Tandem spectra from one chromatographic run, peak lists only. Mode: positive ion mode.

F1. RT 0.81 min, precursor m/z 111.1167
87.0074  128
97.0279  199
98.9349  43
99.0120  267
100.0306  144
109.0262  189
111.1173  1000

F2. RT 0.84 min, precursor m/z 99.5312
88.0210  680
90.8355  64
99.5349  1000

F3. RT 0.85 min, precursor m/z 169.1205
80.9467  52
83.0495  68
98.9566  94
98.9962  78
105.0686  78
109.0408  78
109.9332  72
109.9520  40
111.1196  102
116.9673  48
125.8402  8
129.0633  65
129.1266  102
130.0160  55
134.9381  51
140.9790  65
144.9621  97
149.9777  63
151.1016  134
152.1011  63
153.0884  68
156.9798  65
160.0940  71
164.9936  71
166.9505  68
169.1216  1000

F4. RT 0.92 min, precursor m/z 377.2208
84.9554  124
108.9803  98
114.0993  79
157.0592  96
166.0317  92
185.0823  183
192.1410  103
192.9696  98
200.9944  126
203.0937  154
211.0473  77
229.0909  89
230.1062  89
231.0891  127
232.0795  89
233.9858  80
239.1752  92
244.9098  101
249.1007  1000
250.0838  204
250.1072  159
250.9895  91
266.0864  77
267.1096  386
268.0358  89
268.1287  98
285.0518  82
294.9917  98
304.0520  161
304.1206  96
317.2289  96
321.0692  108
329.1276  84
340.0931  131
369.0402  92
377.2223  145

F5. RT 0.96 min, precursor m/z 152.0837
97.9932  1000
108.0881  475
113.9639  700
116.0063  650
121.0298  400
132.9893  900
135.1044  775
139.0151  200
141.0798  912
148.0341  775
152.0867  125

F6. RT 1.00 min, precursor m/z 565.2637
229.0847  267
247.0397  121
247.1210  79
267.0410  77
268.0393  97
273.0755  92
276.0933  79
285.0370  94
291.0146  164
303.0479  79
304.2318  85
307.0273  79
308.0222  97
309.0217  1000
310.0279  341
311.0243  158
311.9439  79
319.0228  102
321.0721  85
400.0887  103
416.1483  86
418.1390  92
419.1347  383
420.1293  232
429.0486  80
431.2133  83
435.1551  167
436.1510  89
437.1415  362
438.1429  247
481.7254  89
491.2103  91
503.3181  94
513.1177  86
519.0098  80
565.2664  438

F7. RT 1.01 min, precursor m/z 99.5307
79.0190  1000
82.0124  817
88.0245  521

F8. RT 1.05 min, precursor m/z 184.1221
84.9587  398
97.9671  718
98.9843  320
99.9321  456
108.9950  622
113.0083  641
113.9662  641
114.9718  408
117.9803  320
122.0100  767
125.0607  515
125.9852  379
131.0155  553
135.0651  631
141.0450  680
141.9605  1000
143.0378  485
147.0845  398
150.0288  427
152.0306  864
153.9604  379
157.9978  408
159.9686  748
160.0181  447
160.0864  815
160.9756  447
161.0397  728
161.9710  573
162.0039  320
167.1123  515
173.0524  689
175.0406  340
184.1223  631

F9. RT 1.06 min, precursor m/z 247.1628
84.0416  141
84.9627  188
100.0433  151
100.9521  136
101.0600  166
104.0235  176
111.1140  156
124.0731  116
127.1167  196
155.0822  183
159.0113  171
161.0491  201
165.0919  168
167.0478  201
167.0761  126
170.0380  221
171.0493  186
174.0842  131
181.0356  156
185.0839  141
186.0762  138
196.8444  133
201.0540  379
204.0644  131
207.0774  138
216.0951  244
217.9541  121
218.0773  148
219.0654  256
223.0942  121
225.0963  1000
225.1270  118
237.0793  208
237.1655  133
238.0850  118
239.1507  131

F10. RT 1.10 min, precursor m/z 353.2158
83.0857  53
103.9993  54
131.0130  51
137.0199  53
139.0474  54
151.0344  51
157.0196  49
167.0307  48
168.0619  95
170.0421  101
171.0131  55
176.0388  62
177.0612  58
186.0710  62
188.8902  54
207.0899  50
216.0876  231
216.2142  54
225.0971  553
226.0948  90
227.0929  59
229.0890  64
230.1021  62
245.0728  53
275.0966  52
278.0525  49
279.8856  52
280.1506  1000
281.1545  96
282.1519  92
285.0428  136
303.0530  136
303.1820  50
313.1804  68
321.0637  94
337.1847  66

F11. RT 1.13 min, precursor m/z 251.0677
111.1349  319
113.0652  209
116.9670  219
121.0264  714
122.0318  252
139.0384  1000
139.9806  214
140.0430  200
141.9908  200
151.0115  295
164.9599  186
165.0672  243
167.1145  167
179.1065  181
183.0419  271
183.9980  262
187.0880  229
188.1038  214
190.1407  214
192.1335  257
197.0424  243
200.9125  338
202.0668  271
204.9285  248
210.9692  190
211.0038  243
219.0942  181
223.1534  257
225.0940  219
227.0694  252
229.0849  186
233.1258  257
235.1336  195
240.1569  205
245.0684  224
251.0669  810

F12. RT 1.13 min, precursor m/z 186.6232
102.0497  129
102.8809  187
105.9363  124
111.1152  595
113.0461  216
113.9569  97
115.0100  159
117.0574  197
117.9626  187
119.9924  90
120.0611  361
126.0898  109
127.0762  99
129.0697  453
129.1291  602
141.0211  117
142.9923  149
145.0993  139
151.1165  102
159.9628  99
166.1087  162
167.9869  119
168.9727  197
172.0361  102
175.1164  485
175.1507  102
180.0203  137
183.7823  174
184.0816  134
184.1209  1000
185.0823  112
185.1108  154

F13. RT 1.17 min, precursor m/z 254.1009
85.1021  536
87.0407  197
99.0436  465
107.0834  213
126.9420  134
127.0025  283
132.0710  402
133.0897  527
142.9663  236
143.1471  504
151.0361  378
159.8499  39
163.0785  346
172.0948  905
172.9372  134
176.9958  567
180.0739  590
191.0550  409
194.9976  291
195.0967  339
201.9569  165
208.1375  567
213.0016  283
214.1406  79
215.1196  441
218.0657  457
224.0724  346
228.9828  457
231.0181  480
233.1200  465
235.2162  417
237.1106  291
239.1495  346
254.1002  1000

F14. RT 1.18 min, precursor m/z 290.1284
84.9616  240
113.9256  217
132.9983  341
139.1016  258
143.9998  198
144.9562  207
161.0601  1000
162.0069  249
162.0560  221
167.0817  309
171.1019  253
176.9849  207
179.0712  622
185.0876  212
201.0571  489
206.0380  240
214.9216  327
219.0274  217
219.0671  221
229.0928  309
231.0896  253
240.1887  212
246.0819  387
247.0672  350
249.1010  815
251.1258  277
255.0002  203
257.0674  300
266.0706  332
266.9182  230
267.1090  383
268.0009  221
268.1344  212
268.9522  207
285.0419  230
287.0124  295

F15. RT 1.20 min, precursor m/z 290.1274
96.0806  228
120.0583  147
130.9474  147
151.0415  150
155.0110  144
157.0786  156
161.0607  1000
162.0675  144
169.0174  180
179.0701  479
181.0255  153
185.0781  279
186.1166  186
191.0349  177
191.0652  216
197.0712  135
203.9856  186
207.0696  135
221.1009  144
227.1310  192
229.0826  245
230.0799  168
232.8901  138
237.0858  150
239.1792  171
243.0289  144
247.0616  177
249.1010  847
250.1160  216
250.9715  171
251.0641  201
257.0631  350
265.0721  243
266.0788  383
267.1161  281
267.1588  171

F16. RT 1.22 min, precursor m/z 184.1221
85.9149  135
97.9695  325
97.9900  190
104.0015  113
113.9637  358
116.9761  168
118.9411  161
119.0365  226
122.0158  474
123.0458  186
123.0767  131
123.1186  179
131.0173  230
139.0735  153
141.9588  522
141.9842  252
142.0008  226
142.9572  208
143.9953  219
149.1026  150
152.0841  223
152.9090  168
152.9606  420
153.0590  212
156.1367  427
159.9698  321
161.0414  190
161.9712  201
162.0775  266
165.0908  113
170.0454  241
174.0532  212
175.1133  223
179.9810  131
182.0540  223
184.1198  1000

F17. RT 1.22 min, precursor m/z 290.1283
95.0097  252
97.9880  219
102.9499  231
105.0376  190
112.9662  252
113.0973  194
117.9932  186
133.0648  203
143.9883  207
151.0209  256
153.0689  231
157.0847  215
161.0598  810
162.0067  207
169.9568  203
171.1062  227
179.0698  599
185.0860  219
202.0563  256
213.0137  211
221.1017  384
229.0872  781
230.0931  401
232.0987  281
248.1258  207
249.1024  1000
251.0658  186
251.1698  207
253.9915  198
256.0011  223
257.0670  244
261.0455  190
265.0707  215
266.0705  223
266.9181  198
267.1119  368

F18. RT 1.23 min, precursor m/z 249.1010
84.9584  213
87.0464  296
103.0810  257
117.0212  252
117.9673  239
121.0318  435
122.0136  265
123.0458  191
128.0130  239
131.0163  283
132.9937  244
136.0769  226
138.9938  248
139.0401  648
142.0055  200
143.0214  304
152.0289  274
157.0024  309
170.0401  257
171.9611  270
175.1145  213
193.9962  213
203.0891  257
208.0663  191
216.0910  217
217.0867  296
225.0924  678
225.9876  204
226.0952  235
227.0439  248
227.0709  270
230.0556  235
232.0693  687
232.0916  209
239.1759  209
249.1030  1000

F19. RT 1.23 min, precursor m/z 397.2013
111.1164  178
150.8044  216
151.0392  286
152.0497  261
153.0024  174
168.0210  202
169.1197  1000
176.0365  209
187.0316  202
192.1410  261
206.1321  199
209.1143  209
215.0206  192
221.1008  185
227.0755  219
227.9976  206
228.0816  219
229.0849  488
230.0854  199
234.8998  223
235.1223  192
241.0553  178
250.0210  178
251.0681  226
261.0166  195
269.1086  226
272.0454  237
273.0597  219
279.0518  244
296.9628  199
303.0490  383
318.1342  230
321.0238  185
322.1361  209
325.1837  258
379.0308  181

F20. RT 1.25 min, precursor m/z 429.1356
183.0693  202
198.0461  205
206.0063  182
213.0145  217
221.1094  190
223.0255  244
224.0280  194
229.0863  516
234.9757  221
235.1281  198
239.9853  287
246.9931  233
254.0736  233
255.0061  198
259.0694  213
265.0631  194
279.9756  275
280.1487  264
283.0245  194
286.0764  217
293.1376  190
301.0147  988
301.1263  217
306.0624  221
308.0552  229
314.9942  260
317.0285  186
319.0289  814
320.0337  221
321.0725  233
347.1098  194
362.7772  267
387.0186  202
401.1225  310
407.0909  225
429.1396  1000

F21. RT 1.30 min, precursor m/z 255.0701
87.0427  241
126.9489  276
133.0876  306
140.0622  518
142.9689  224
144.9598  312
157.0845  271
163.1447  271
172.0948  247
173.0943  271
175.0459  218
177.1143  294
184.9004  241
187.0315  241
194.0791  506
194.9942  318
196.9899  294
205.9949  253
214.1198  1000
216.0946  288
219.1213  241
219.2214  394
224.0161  224
224.9783  259
225.0976  712
228.9109  224
229.1155  294
230.0886  229
231.0214  341
231.1937  294
232.0318  353
232.1833  229
237.1354  306
237.2150  253
239.1470  835
255.0693  518

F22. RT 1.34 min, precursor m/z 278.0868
86.0586  299
105.0319  427
115.9696  281
116.9651  354
126.9488  268
137.0153  348
144.9632  323
148.9665  256
149.9606  274
150.0556  274
153.0490  262
155.0997  311
161.0389  335
164.8940  305
167.9767  579
168.9809  317
170.0396  701
189.0352  323
201.0568  317
203.0917  348
204.1044  293
204.9802  287
207.1349  335
216.0892  1000
219.0569  598
220.0846  305
225.0979  780
233.0698  305
237.0662  768
247.1337  335
253.0477  305
255.0619  360
255.0683  335
266.0670  439
267.0314  433
268.0265  360

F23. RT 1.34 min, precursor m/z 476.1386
141.0002  353
157.0844  347
218.9682  282
229.0835  1000
230.0884  523
230.9427  276
251.0907  288
271.0196  329
274.0129  353
285.0490  529
286.0427  300
292.0458  306
292.0934  347
303.0539  488
305.0545  288
309.0207  506
317.2372  323
323.0606  300
329.1209  294
333.1222  294
333.1948  318
345.1198  347
349.0296  335
352.1129  388
359.1395  276
362.1071  435
379.1618  306
400.0652  453
402.0719  329
408.0862  294
414.2624  306
429.0284  353
429.1345  306
432.1779  359
437.1558  288
464.0308  288

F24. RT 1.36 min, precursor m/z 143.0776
84.9609  462
87.0054  602
97.9720  720
97.9928  538
101.9454  355
102.0518  548
109.0592  720
113.9637  559
114.0164  527
115.9843  505
115.9993  505
116.0207  194
117.9691  559
122.0198  365
122.0440  591
123.0653  624
123.9602  624
125.0917  656
125.9829  1000
129.0224  365
129.0698  667
131.9315  172
131.9674  548
131.9733  387
131.9827  656
140.8654  312
140.9126  183
141.0282  172
141.1558  365
143.0803  419

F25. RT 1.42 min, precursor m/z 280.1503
99.0415  113
122.0134  139
122.9727  120
125.0272  113
125.9537  109
134.0202  130
137.0184  120
140.9834  134
147.0337  125
152.0272  167
161.0348  130
170.0402  192
172.0988  176
177.0669  127
186.0722  315
193.1685  134
198.0093  116
203.0856  130
206.1229  123
206.9887  120
207.0802  134
207.7646  157
216.0904  641
216.1292  123
216.9894  118
222.0945  141
225.0956  1000
226.1035  109
229.0877  134
239.0983  111
242.9969  120
246.1965  116
252.1310  109
267.0443  109
268.0879  107
280.1531  590

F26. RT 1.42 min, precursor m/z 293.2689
97.0630  232
111.1180  1000
112.1167  253
114.1035  299
126.9441  232
129.1282  967
138.9558  195
140.0313  245
148.0673  183
151.0360  220
155.0648  216
159.0915  191
162.0592  183
163.0657  274
165.0545  187
166.1111  245
166.9861  199
169.0012  315
179.0679  332
180.0684  212
180.8643  220
181.0542  249
183.9901  357
197.1346  203
204.1041  187
219.0443  208
221.1000  187
229.0838  220
230.0911  199
235.0470  195
235.0788  261
250.1051  212
251.0774  195
251.0972  224
252.9967  232
276.9294  195

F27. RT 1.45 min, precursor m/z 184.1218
97.9680  258
97.9897  222
98.0192  311
99.9657  353
107.0113  270
113.0081  341
122.0098  425
129.0698  341
131.0182  425
136.9522  210
141.9600  736
142.0085  317
142.9628  329
143.0613  258
143.8757  293
143.9596  293
144.9580  347
151.0677  359
152.0333  497
152.0811  347
153.0732  455
155.0672  245
155.1068  240
159.9698  1000
160.9711  270
161.0383  653
163.0047  234
167.0667  407
167.1479  383
168.1184  251
172.0804  275
173.0454  743
175.1088  317
179.9818  299
181.0247  258
184.1240  419

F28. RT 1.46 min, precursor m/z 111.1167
88.0252  330
96.0081  215
97.0275  230
99.0139  188
100.0791  130
111.1180  1000

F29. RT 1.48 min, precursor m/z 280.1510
97.0767  193
105.0318  113
122.0065  126
131.0153  116
136.0727  137
140.0196  120
143.0244  154
149.0241  156
151.0395  141
152.0321  218
161.0342  287
167.0993  107
170.0429  184
177.0688  105
179.0029  126
186.0780  150
189.0487  107
203.9452  167
207.1405  101
208.0514  118
213.8817  126
216.0891  529
218.0892  105
221.0854  173
223.0497  122
224.0188  118
225.0957  1000
227.1033  124
230.0943  129
235.0180  101
235.0699  126
245.0282  124
257.0131  116
263.0403  133
267.0366  150
280.1509  437

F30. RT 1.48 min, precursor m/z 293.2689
111.1176  805
124.9561  267
125.9516  182
129.1260  1000
140.9929  200
153.0906  204
161.0598  249
162.9871  196
164.0090  240
166.9759  227
166.9939  240
171.9816  218
180.0712  231
197.0398  187
204.0758  191
209.1109  222
224.8975  182
225.0973  298
226.8988  227
229.0820  244
231.1571  178
233.0927  227
234.0133  200
235.0820  320
236.0708  200
239.1107  244
239.1754  258
248.0532  218
249.0939  178
251.0664  204
253.0863  227
255.0810  267
257.2394  200
266.0865  213
274.9711  182
275.1459  342

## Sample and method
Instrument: maXis
Run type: blank
Method: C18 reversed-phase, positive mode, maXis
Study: Skin of the Hadza - C18-LC-MS/MS Positive Polarity
Keywords: food, honey, plants, environment
